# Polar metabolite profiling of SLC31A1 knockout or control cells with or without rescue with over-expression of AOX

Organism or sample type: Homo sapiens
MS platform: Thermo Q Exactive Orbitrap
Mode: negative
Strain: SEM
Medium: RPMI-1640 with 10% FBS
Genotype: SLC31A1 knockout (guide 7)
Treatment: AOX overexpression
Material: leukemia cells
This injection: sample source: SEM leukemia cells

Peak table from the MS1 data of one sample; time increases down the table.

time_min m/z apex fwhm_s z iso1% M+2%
6.77 813.927 5.1e5 13 - - -
6.77 307.004 4.6e5 6 - - -
6.77 217.021 3.7e5 22 - - -
6.77 286.920 3.1e5 43 - - -
6.77 88.106 2.2e5 6 - - -
6.80 156.996 1.9e5 6 - - -
6.80 288.918 1.4e5 13 - - -
6.82 121.030 8.7e5 98 - - -
6.82 201.026 5.1e5 25 - - -
6.82 256.047 3.9e5 10 - - -
6.82 123.009 2.6e5 50 - - -
6.82 137.105 2.2e5 25 - - -
6.84 166.015 2.3e5 39 - - -
6.84 316.040 2.0e5 18 - - -
6.87 333.047 1.6e6 15 - - -
6.87 142.015 1.3e6 4 - - -
6.87 291.053 6.7e5 4 - - -
6.87 760.970 6.5e5 7 1 22 -
6.87 377.073 4.2e5 15 - - -
6.87 217.053 3.9e5 6 - - -
6.87 235.046 3.7e5 15 - - -
6.87 258.062 2.7e5 18 - - -
6.87 290.057 2.6e5 3 - - -
6.87 291.036 2.5e5 14 - - -
6.87 277.009 2.4e5 28 - - -
6.87 313.057 2.3e5 5 - - -
6.87 337.042 1.8e5 3 - - -
6.87 301.057 1.8e5 6 - - -
6.87 137.025 1.7e5 30 - - -
6.87 340.992 1.5e5 7 - - -
6.87 280.104 1.4e5 14 - - -
6.89 247.063 1.0e6 4 - - -
6.89 247.027 3.8e5 6 - - -
6.89 246.067 2.9e5 3 - - -
6.89 669.048 2.6e5 6 1 43 -
6.89 657.037 1.8e5 3 - - -
6.89 288.975 1.6e5 7 - - -
6.89 315.072 1.1e5 13 - - -
6.89 556.983 9.7e4 4 - - -
6.89 689.028 9.1e4 6 - - -
6.89 586.994 1.6e6 9 1 36 11
6.89 321.002 1.5e6 17 - - -
6.89 335.063 1.4e6 18 1 16 -
6.89 165.997 1.1e6 15 - - -
6.89 163.061 1.0e6 13 - - -
6.89 151.052 8.1e5 18 - - -
6.89 159.011 6.1e5 6 - - -
6.89 363.038 5.9e5 12 - - -
6.89 116.035 5.6e5 21 - - -
6.89 202.041 4.2e5 4 - - -
6.89 203.020 3.0e5 16 - - -
6.89 273.062 2.6e5 14 - - -
6.89 237.062 2.5e5 19 - - -
6.89 139.999 2.5e5 16 - - -
6.89 271.057 2.4e5 10 - - -
6.89 307.067 2.4e5 15 - - -
6.89 103.040 2.2e5 16 - - -
6.89 133.041 2.1e5 9 - - -
6.89 452.042 1.8e5 7 - - -
6.89 122.007 1.7e5 18 - - -
6.89 185.009 1.5e5 10 - - -
6.89 199.073 1.4e5 7 - - -
6.89 144.002 1.3e5 10 - - -
6.89 276.073 1.2e5 43 - - -
6.89 125.002 1.2e5 16 - - -
6.89 399.960 1.1e5 6 - - -
6.89 389.014 8.6e4 6 - - -
6.89 275.088 8.4e4 3 - - -
6.91 417.069 2.2e5 17 1 39 -
6.91 594.977 1.6e5 14 - - -
6.91 250.065 1.5e5 25 - - -
6.92 207.051 8.4e5 19 - - -
6.92 112.988 7.3e5 4 - - -
6.92 123.056 5.6e5 19 - - -
6.92 183.078 3.4e5 18 - - -
6.92 152.083 3.4e5 18 - - -
6.92 169.014 3.2e5 27 - - -
6.92 126.905 3.2e5 12 - - -
6.92 169.062 3.2e5 13 - - -
6.92 291.009 2.5e5 16 - - -
6.92 205.036 2.5e5 13 - - -
6.92 518.963 2.4e5 11 - - -
6.92 303.072 2.0e5 12 - - -
6.92 150.068 2.0e5 15 - - -
6.92 156.996 1.9e5 21 - - -
6.92 353.037 1.6e5 17 - - -
6.92 313.105 1.3e5 13 - - -
6.94 365.030 2.3e5 13 - - -
6.94 294.994 1.4e5 23 - - -
6.94 116.072 1.2e6 12 - - -
6.94 85.030 1.2e6 6 - - -
6.94 122.086 1.1e6 15 - - -
6.94 120.999 1.1e6 18 - - -
6.94 124.004 6.2e5 16 - - -
6.94 189.041 5.1e5 18 - - -
6.94 109.041 4.3e5 21 - - -
6.94 76.012 4.2e5 18 - - -
6.94 289.056 3.0e5 17 - - -
6.94 439.046 2.8e5 11 - - -
6.94 110.025 2.7e5 66 - - -
6.94 126.020 2.6e5 27 - - -
6.94 302.053 2.4e5 18 - - -
6.94 200.998 2.1e5 66 - - -
6.94 320.063 2.0e5 14 - - -
6.94 465.101 2.0e5 13 - - -
6.94 385.089 2.0e5 18 - - -
6.94 201.982 1.8e5 52 - - -
6.94 221.067 1.4e5 10 - - -
6.94 157.026 1.4e5 13 - - -
6.94 147.057 1.4e5 12 - - -
6.94 77.013 1.3e5 7 - - -
6.94 139.005 1.2e5 6 - - -
6.94 279.036 1.1e5 6 - - -
6.94 178.044 1.1e5 12 - - -
6.94 91.249 9.8e4 10 - - -
6.94 436.047 8.0e4 7 - - -
6.94 426.061 7.6e4 7 - - -
6.96 318.052 3.3e5 13 - - -
6.96 334.050 1.8e5 16 - - -
6.96 386.973 9.1e4 13 - - -
6.97 319.048 1.5e6 12 - - -
6.97 161.009 1.4e6 18 - - -
6.97 390.037 1.2e6 9 - - -
6.97 231.051 9.4e5 30 - - -
6.97 275.022 8.2e5 12 - - -
6.97 275.997 6.9e5 15 - - -
6.97 245.030 3.5e5 30 - - -
6.97 201.088 3.5e5 24 - - -
6.97 361.023 2.7e5 7 - - -
6.97 378.989 2.4e5 12 - - -
6.97 128.031 2.4e5 9 - - -
6.97 200.057 2.3e5 21 - - -
6.97 409.044 2.2e5 14 - - -
6.97 274.025 2.0e5 10 - - -
6.97 405.069 1.9e5 19 - - -
6.97 229.083 1.9e5 33 - - -
6.97 152.036 1.7e5 25 - - -
6.97 151.026 1.5e5 15 - - -
6.97 246.062 1.3e5 13 - - -
6.97 219.015 1.3e5 21 - - -
6.97 298.003 1.2e5 24 - - -
6.97 413.084 1.1e5 15 - - -
6.97 368.982 1.1e5 8 - - -
6.97 381.970 1.0e5 12 - - -
6.97 457.057 9.9e4 7 - - -
6.97 371.062 9.3e4 7 - - -
6.97 334.991 9.3e4 10 - - -
6.97 274.076 9.0e4 7 - - -
6.97 465.070 9.0e4 12 - - -
6.97 244.008 8.4e4 9 - - -
6.97 381.034 7.4e4 18 - - -
6.99 249.062 1.3e6 31 - - -
6.99 319.068 6.0e5 17 - - -
6.99 315.036 2.6e5 17 - - -
6.99 555.022 2.5e5 12 - - -
6.99 319.988 2.5e5 10 - - -
6.99 557.021 1.4e5 8 - - -
6.99 289.029 1.3e6 14 1 14 -
6.99 154.015 1.1e6 109 - - -
6.99 287.041 6.5e5 19 - - -
6.99 135.057 5.8e5 19 - - -
6.99 71.014 5.0e5 12 - - -
6.99 152.996 4.5e5 16 - - -
6.99 245.040 3.4e5 9 - - -
6.99 304.068 3.1e5 16 - - -
6.99 274.057 3.1e5 17 - - -
6.99 593.960 2.7e5 12 - - -
6.99 143.035 2.7e5 40 - - -
6.99 359.063 2.2e5 20 - - -
6.99 203.056 2.1e5 12 - - -
6.99 199.171 2.0e5 7 - - -
6.99 493.065 1.9e5 12 - - -
6.99 503.050 1.4e5 13 - - -
6.99 406.994 1.2e5 9 - - -
6.99 423.059 1.0e5 10 - - -
6.99 266.060 9.9e4 16 - - -
6.99 89.002 8.1e4 10 - - -
7.01 349.078 2.2e5 26 - - -
7.01 320.066 7.6e4 7 - - -
7.02 113.024 5.2e5 12 - - -
7.02 182.995 3.1e5 42 - - -
7.02 431.095 2.8e5 14 - - -
7.02 278.013 2.6e5 18 - - -
7.02 199.025 2.5e5 21 - - -
7.02 114.020 1.7e5 28 - - -
7.02 251.078 1.5e5 24 - - -
7.02 155.035 1.5e5 39 - - -
7.02 157.014 1.4e5 33 - - -
7.02 343.068 1.4e5 24 - - -
7.02 433.062 1.4e5 15 - - -
7.02 277.000 1.1e5 6 - - -
7.02 270.042 9.7e4 16 - - -
7.02 272.041 7.5e4 15 - - -
7.04 625.065 8.0e4 4 - - -
7.04 286.060 7.6e4 33 - - -
7.04 380.987 1.2e6 40 1 21 6
7.04 265.057 1.0e6 24 - - -
7.04 275.041 9.4e5 20 - - -
7.04 305.052 7.4e5 21 - - -
7.04 120.070 6.9e5 18 - - -
